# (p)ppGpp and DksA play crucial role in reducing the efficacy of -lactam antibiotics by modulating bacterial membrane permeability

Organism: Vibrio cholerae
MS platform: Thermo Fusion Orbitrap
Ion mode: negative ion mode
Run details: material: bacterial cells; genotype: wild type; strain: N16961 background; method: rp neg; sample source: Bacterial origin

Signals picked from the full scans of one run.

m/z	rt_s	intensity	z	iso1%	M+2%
524.9801	591	1.5e4	-	-	-
410.9876	593	3.6e4	-	-	-
466.9937	593	3.5e4	-	-	-
378.9810	593	3.4e4	-	-	-
512.9983	593	2.8e4	-	-	-
507.0066	593	2.8e4	-	-	-
543.0076	593	2.8e4	-	-	-
358.9749	593	2.7e4	-	-	-
563.0149	593	2.3e4	-	-	-
488.9795	593	2.2e4	-	-	-
557.0238	593	2.2e4	-	-	-
639.0268	593	1.6e4	-	-	-
538.9767	593	1.4e4	-	-	-
216.9372	593	1.4e4	-	-	-
578.9887	593	1.3e4	-	-	-
328.9038	593	1.3e4	-	-	-
546.9826	593	1.2e4	-	-	-
615.0260	593	1.2e4	-	-	-
240.9906	593	1.2e4	-	-	-
548.9986	595	2.7e4	-	-	-
484.9845	595	2.4e4	-	-	-
560.9981	595	2.2e4	-	-	-
589.0105	595	2.1e4	-	-	-
583.0192	595	2.1e4	-	-	-
448.9845	595	2.0e4	-	-	-
516.9931	595	2.0e4	-	-	-
565.0282	595	1.8e4	-	-	-
733.0295	595	1.8e4	-	-	-
621.0158	595	1.8e4	-	-	-
582.9831	595	1.7e4	-	-	-
751.0197	595	1.5e4	-	-	-
512.9792	595	1.4e4	-	-	-
243.9563	595	1.2e4	-	-	-
689.0236	595	1.1e4	-	-	-
159.9792	597	2.1e4	-	-	-
719.0136	597	2.0e4	-	-	-
174.0019	597	1.8e4	-	-	-
566.9887	597	1.5e4	-	-	-
472.9843	599	2.8e4	-	-	-
299.9192	599	1.6e4	-	-	-
292.9869	599	1.3e4	-	-	-
223.0000	599	1.3e4	-	-	-
317.9514	599	1.1e4	-	-	-
90.9937	599	1.0e4	-	-	-
504.9912	600	3.0e4	-	-	-
492.9913	600	2.6e4	-	-	-
581.0054	600	2.0e4	-	-	-
452.9781	600	1.7e4	-	-	-
679.0002	600	1.2e4	-	-	-
524.9983	602	2.4e4	-	-	-
277.1447	602	2.2e4	-	-	-
601.0101	602	2.0e4	-	-	-
574.9953	602	1.7e4	-	-	-
368.8897	602	1.7e4	-	-	-
607.0009	602	1.7e4	-	-	-
621.5215	602	1.6e4	-	-	-
542.9893	602	1.5e4	-	-	-
232.9148	602	1.5e4	-	-	-
671.0327	602	1.4e4	-	-	-
522.9824	602	1.4e4	-	-	-
327.9212	602	1.1e4	-	-	-
653.0419	602	1.1e4	-	-	-
765.0353	602	1.0e4	-	-	-
506.3253	604	3.5e4	-	-	-
691.4558	604	3.3e4	-	-	-
569.0036	604	2.7e4	-	-	-
586.9942	604	1.8e4	-	-	-
657.0171	604	1.5e4	-	-	-
172.8678	604	1.3e4	-	-	-
554.9886	604	1.3e4	-	-	-
227.9668	604	9.4e3	-	-	-
744.5560	606	3.1e4	-	-	-
702.5082	606	2.4e4	1	44	-
428.9780	606	1.8e4	-	-	-
440.9780	606	1.5e4	-	-	-
175.9687	606	1.4e4	-	-	-
114.9897	606	1.4e4	-	-	-
619.0008	606	1.3e4	-	-	-
510.9822	606	1.2e4	-	-	-
688.4816	606	1.1e4	-	-	-
737.0037	606	1.0e4	-	-	-
148.9496	608	1.6e4	-	-	-
170.8708	608	1.6e4	-	-	-
249.9640	608	1.4e4	-	-	-
91.0141	608	1.3e4	-	-	-
769.0107	608	1.3e4	-	-	-
783.0258	608	1.2e4	-	-	-
920.4866	608	1.1e4	-	-	-
260.9166	608	1.0e4	-	-	-
502.9752	608	9.8e3	-	-	-
713.4379	608	9.8e3	-	-	-
730.5398	608	9.1e3	-	-	-
483.2730	609	3.0e4	-	-	-
852.4989	609	2.7e4	-	-	-
300.9023	609	1.7e4	-	-	-
815.5067	609	1.4e4	-	-	-
461.1594	609	1.3e4	-	-	-
731.0138	609	1.1e4	-	-	-
707.5115	609	1.1e4	-	-	-
651.0074	609	1.1e4	-	-	-
